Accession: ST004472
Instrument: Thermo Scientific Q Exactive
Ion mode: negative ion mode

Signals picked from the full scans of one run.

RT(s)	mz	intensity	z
749	564.233	1.7e5	-
749	243.082	1.5e5	-
749	174.037	1.2e5	-
749	90.028	1.0e5	-
749	103.031	7.8e4	-
749	114.056	7.6e4	-
749	124.052	5.6e4	-
749	106.013	3.6e4	-
751	212.068	2.6e5	-
751	317.117	1.9e5	-
751	135.045	1.9e5	-
751	152.055	1.3e5	-
751	108.029	9.5e4	-
751	181.054	9.0e4	-
751	185.041	8.4e4	-
751	265.002	6.6e4	-
751	168.070	5.8e4	-
752	199.055	9.2e4	-
752	149.024	7.7e4	-
752	226.083	7.5e4	-
752	116.035	7.2e4	-
752	144.045	6.3e4	-
752	380.153	6.1e4	-
752	249.076	5.2e4	-
752	145.070	4.8e4	-
752	352.109	4.4e4	-
752	395.105	4.0e4	-
753	183.060	2.4e5	-
753	378.909	1.1e5	-
753	168.041	9.4e4	-
753	116.032	8.1e4	-
753	166.026	5.0e4	-
753	116.035	4.6e4	-
753	120.987	4.6e4	-
753	159.066	4.3e4	-
753	331.114	3.7e4	-
755	393.141	1.6e5	-
755	134.036	8.0e4	-
755	137.027	7.6e4	-
755	128.004	4.8e4	-
755	409.103	4.3e4	-
756	92.006	1.4e5	-
756	262.123	1.4e5	-
756	379.379	1.1e5	-
756	86.025	1.0e5	-
756	298.099	9.4e4	-
756	322.144	9.4e4	-
756	207.058	8.6e4	-
756	331.097	6.8e4	-
756	165.050	6.1e4	-
756	147.039	5.7e4	-
756	144.111	4.3e4	-
756	376.142	4.2e4	-
756	262.069	4.1e4	-
756	225.026	3.8e4	-
758	184.997	2.8e5	-
758	197.040	1.4e5	-
758	289.050	1.3e5	-
758	220.949	1.1e5	-
758	244.977	8.3e4	-
758	158.033	5.7e4	-
758	134.025	4.0e4	-
759	244.113	3.7e5	-
759	247.949	5.6e4	-
759	325.118	3.7e4	-
761	377.130	6.4e4	-
761	346.116	5.6e4	-
761	392.141	5.6e4	-
761	134.866	4.9e4	-
761	181.009	4.0e4	-
761	137.035	3.8e4	-
762	245.043	3.5e5	-
762	285.001	1.2e5	-
762	74.015	7.0e4	-
762	221.104	4.0e4	-
763	116.972	1.6e5	-
763	236.045	4.2e4	-
763	368.096	4.0e4	-
765	261.067	2.7e5	-
765	234.048	1.6e5	-
765	185.157	8.2e4	-
765	219.037	8.2e4	-
765	118.969	5.1e4	-
765	221.159	4.8e4	-
765	233.053	4.2e4	-
765	183.004	4.1e4	-
765	120.987	3.9e4	-
765	183.102	3.6e4	-
766	186.103	2.5e5	-
766	248.198	4.8e4	-
766	158.126	4.6e4	-
766	173.082	4.3e4	-
766	326.049	4.1e4	-
766	116.112	3.8e4	-
768	246.056	9.7e4	-
768	102.056	8.6e4	-
777	119.947	8.0e4	-
778	162.960	4.8e4	-
780	112.985	1.2e5	-
781	116.035	6.1e4	-
782	188.939	3.8e4	-
784	359.125	2.1e5	-
785	197.054	1.1e5	-
785	200.029	7.1e4	-
785	301.135	5.6e4	-
787	97.041	6.1e4	-
787	101.981	5.9e4	-
788	154.947	2.2e5	-
788	140.963	8.9e4	-
791	145.014	1.8e5	-
791	173.957	5.0e4	-
793	357.109	1.3e5	1
793	140.964	8.8e4	-
794	115.004	2.1e5	-
794	132.982	1.8e5	-
794	246.981	1.4e5	-
794	141.070	1.0e5	-
794	286.974	5.4e4	-
794	270.942	5.4e4	-
794	263.012	5.0e4	-
794	365.032	5.0e4	-
794	142.996	4.5e4	-
794	328.984	4.5e4	-
794	322.967	4.3e4	-
796	381.009	6.5e4	-
797	99.006	3.6e5	-
797	143.991	1.8e5	-
797	204.970	1.5e5	-
797	299.006	1.3e5	1
797	90.971	8.6e4	-
799	223.020	1.9e5	-
799	202.026	1.8e5	-
799	181.009	1.8e5	-
799	256.995	1.3e5	-
799	283.028	1.2e5	-
799	202.029	9.3e4	-
799	143.021	6.8e4	-
799	338.998	4.8e4	-
799	236.971	4.2e4	-
799	236.992	3.7e4	-
803	145.050	2.4e5	-
803	234.976	1.3e5	-
805	359.125	3.9e5	1
805	88.040	1.5e5	-
805	222.036	1.3e5	-
805	358.043	6.6e4	-
805	298.022	6.0e4	-
805	342.065	5.5e4	-
805	145.062	5.5e4	-
805	171.020	4.0e4	-
805	245.997	3.8e4	-
805	262.028	3.8e4	-
805	304.039	3.7e4	-
806	282.057	1.0e5	-
806	260.062	8.1e4	-
806	202.033	6.0e4	-
806	302.119	4.0e4	-
806	363.076	3.8e4	-
807	196.994	2.8e5	-
807	218.006	1.7e5	-
807	319.099	7.5e4	-
807	174.008	7.5e4	-
807	127.001	5.3e4	-
807	417.080	5.1e4	-
807	220.996	5.0e4	-
807	188.056	4.8e4	-
807	74.988	4.5e4	-
807	178.006	4.0e4	-
809	77.015	2.4e5	-
809	176.009	1.3e5	-
809	216.019	1.2e5	-
809	303.131	1.2e5	-
809	158.043	1.0e5	-
809	398.123	9.7e4	-
809	275.056	8.5e4	-
809	293.029	5.8e4	-
809	303.055	5.0e4	-
809	141.071	4.6e4	-
809	275.065	4.5e4	-
809	422.113	4.3e4	-
810	125.899	4.2e5	-
810	203.023	2.1e5	-
810	221.030	8.6e4	-
810	314.946	3.7e4	-
812	276.040	1.3e5	-
812	162.068	1.3e5	-
812	119.048	1.2e5	-
812	285.120	1.1e5	-
812	350.122	9.3e4	-
812	250.981	8.3e4	-
812	349.119	5.6e4	-
812	317.129	5.2e4	-
812	145.098	4.6e4	-
812	214.833	4.4e4	-
812	233.992	4.1e4	-
812	335.062	3.6e4	-
812	252.978	3.6e4	-
813	305.079	2.3e5	-
813	385.131	1.6e5	-
813	246.042	1.6e5	-
